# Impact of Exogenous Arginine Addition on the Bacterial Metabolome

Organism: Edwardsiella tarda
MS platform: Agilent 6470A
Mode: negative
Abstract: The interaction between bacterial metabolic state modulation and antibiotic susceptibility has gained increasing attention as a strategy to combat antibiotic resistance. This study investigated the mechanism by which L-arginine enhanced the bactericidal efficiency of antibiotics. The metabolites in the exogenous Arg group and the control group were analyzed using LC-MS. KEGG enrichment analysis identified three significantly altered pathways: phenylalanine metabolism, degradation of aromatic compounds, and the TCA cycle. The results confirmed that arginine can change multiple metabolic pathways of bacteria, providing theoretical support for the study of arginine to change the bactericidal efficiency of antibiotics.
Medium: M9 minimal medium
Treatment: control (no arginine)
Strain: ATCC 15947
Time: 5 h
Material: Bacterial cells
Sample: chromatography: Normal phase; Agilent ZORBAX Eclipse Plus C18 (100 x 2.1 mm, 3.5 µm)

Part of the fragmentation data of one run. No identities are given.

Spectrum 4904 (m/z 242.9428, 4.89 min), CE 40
118.9652 | 14%
146.9600 | 76%
169.8002 | 4%
174.9551 | 100%
224.7525 | 7%
224.7738 | 6%
230.2289 | 4%

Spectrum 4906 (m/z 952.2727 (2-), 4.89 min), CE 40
139.0002 | 6%
153.0162 | 6%
161.0445 | 5%
181.0108 | 12%
195.0265 | 4%
217.5776 | 16%
221.0657 | 8%
225.0374 | 9%
243.0483 | 13%
383.1191 | 10%
387.0917 | 6%
405.1015 | 7%
545.1738 | 4%
567.1579 | 4%
738.2145 | 4%
788.2223 | 42%
788.7228 | 19%
819.2410 | 22%
819.7408 | 13%
869.2487 | 100%
869.7497 | 56%
870.2512 | 10%

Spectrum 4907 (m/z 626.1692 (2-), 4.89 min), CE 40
89.0233 | 17%
99.0075 | 100%
101.0231 | 39%
113.0231 | 39%
117.0181 | 29%
139.0000 | 17%
161.0443 | 19%
179.0552 | 14%
181.0109 | 20%
221.0664 | 25%
243.0481 | 22%
383.1190 | 29%
484.6451 | 26%
495.1335 | 18%
515.6635 | 43%
526.1521 | 29%
545.1455 | 26%
565.6708 | 40%
566.1698 | 19%
576.1608 | 71%
576.6626 | 28%
626.1696 | 49%

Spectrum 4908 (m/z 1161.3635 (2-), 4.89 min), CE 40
161.0444 | 11%
221.0660 | 25%
383.1190 | 33%
545.1718 | 19%
707.2261 | 12%
970.3041 | 21%
970.7997 | 13%
1051.3282 | 41%
1051.8285 | 26%
1052.3195 | 9%
1060.8087 | 12%
1061.3101 | 11%
1101.3381 | 9%
1101.8226 | 10%
1102.3231 | 10%
1110.8191 | 25%
1111.3167 | 24%
1111.8118 | 12%
1151.8298 | 9%
1152.3379 | 17%
1152.8286 | 10%
1161.3521 | 100%

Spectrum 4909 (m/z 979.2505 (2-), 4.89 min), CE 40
140.0106 | 53%
182.0214 | 14%
221.0665 | 4%
242.0430 | 15%
268.0590 | 5%
383.1183 | 5%
689.1859 | 4%
719.1967 | 6%
869.2654 | 4%
911.2308 | 4%
920.2389 | 8%
920.7377 | 4%
929.2440 | 26%
929.7441 | 13%
961.2438 | 11%
961.7426 | 6%
970.2479 | 40%
970.7444 | 25%
971.2429 | 6%
979.2517 | 100%
1256.3816 | 4%
1316.3873 | 6%

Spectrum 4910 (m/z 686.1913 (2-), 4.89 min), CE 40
99.0074 | 50%
101.0228 | 11%
113.0229 | 18%
117.0186 | 14%
138.9999 | 14%
140.0105 | 7%
153.0152 | 14%
161.0447 | 8%
181.0111 | 20%
221.0658 | 7%
225.0370 | 11%
243.0488 | 19%
303.4442 | 8%
387.0909 | 11%
405.0985 | 15%
495.1342 | 12%
545.1417 | 60%
545.6440 | 20%
576.1597 | 69%
576.6608 | 27%
626.1680 | 100%
626.6713 | 40%

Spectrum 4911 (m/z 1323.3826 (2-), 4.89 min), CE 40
182.0213 | 20%
221.0661 | 19%
242.0425 | 10%
383.1191 | 25%
506.1259 | 8%
545.1702 | 12%
668.1799 | 7%
707.2242 | 8%
1172.8510 | 8%
1222.8662 | 30%
1223.3589 | 20%
1223.8591 | 8%
1253.8420 | 10%
1263.8647 | 17%
1264.3619 | 20%
1272.8680 | 78%
1273.3722 | 63%
1273.8719 | 31%
1313.8700 | 37%
1314.3743 | 42%
1314.8654 | 15%
1323.3787 | 100%

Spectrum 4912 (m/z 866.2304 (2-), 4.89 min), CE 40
139.0000 | 19%
153.0158 | 18%
181.0105 | 24%
221.0654 | 26%
225.0375 | 22%
243.0481 | 39%
303.4662 | 19%
383.1195 | 21%
387.0909 | 22%
405.1004 | 19%
697.2367 | 19%
707.1949 | 48%
707.7018 | 19%
738.2153 | 27%
756.1965 | 29%
788.2191 | 100%
788.7255 | 39%
806.2014 | 18%
817.7358 | 33%
866.2401 | 22%
867.7390 | 21%
1477.4210 | 20%

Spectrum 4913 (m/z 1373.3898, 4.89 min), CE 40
99.0075 | 20%
101.0229 | 15%
113.0230 | 53%
125.0229 | 18%
139.0000 | 44%
153.0158 | 54%
161.0450 | 18%
165.0162 | 24%
181.0109 | 78%
195.0268 | 36%
221.0662 | 26%
225.0373 | 78%
243.0480 | 100%
265.0337 | 19%
383.1193 | 35%
387.0901 | 61%
405.1003 | 44%
991.2798 | 29%
1153.3318 | 84%
1253.3457 | 91%
1355.3815 | 17%
1373.3918 | 60%

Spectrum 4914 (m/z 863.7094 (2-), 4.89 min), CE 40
172.9533 | 15%
184.9554 | 12%
334.0005 | 14%
383.1188 | 15%
538.0659 | 12%
598.0814 | 11%
622.6476 | 24%
703.6677 | 45%
704.1766 | 20%
732.6757 | 28%
753.6765 | 100%
754.1839 | 43%
760.1371 | 13%
803.6898 | 27%
804.1955 | 13%
804.6974 | 34%
805.1930 | 16%
813.7004 | 42%
814.2074 | 12%
854.7086 | 25%
863.7037 | 61%
922.1920 | 12%

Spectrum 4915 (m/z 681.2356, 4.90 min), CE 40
68.9424 | 7%
102.0550 | 14%
128.0343 | 100%
129.8890 | 8%
146.0451 | 23%
224.7476 | 9%
224.7693 | 14%
269.1381 | 8%
489.7804 | 9%
637.2535 | 24%
665.4887 | 9%

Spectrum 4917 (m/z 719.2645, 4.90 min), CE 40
89.9745 | 10%
90.9829 | 9%
99.0078 | 17%
102.0548 | 18%
117.0180 | 13%
128.0341 | 100%
146.0448 | 30%
159.9608 | 10%
186.8307 | 9%
234.1242 | 13%
587.5698 | 11%
621.2527 | 58%
695.6636 | 13%
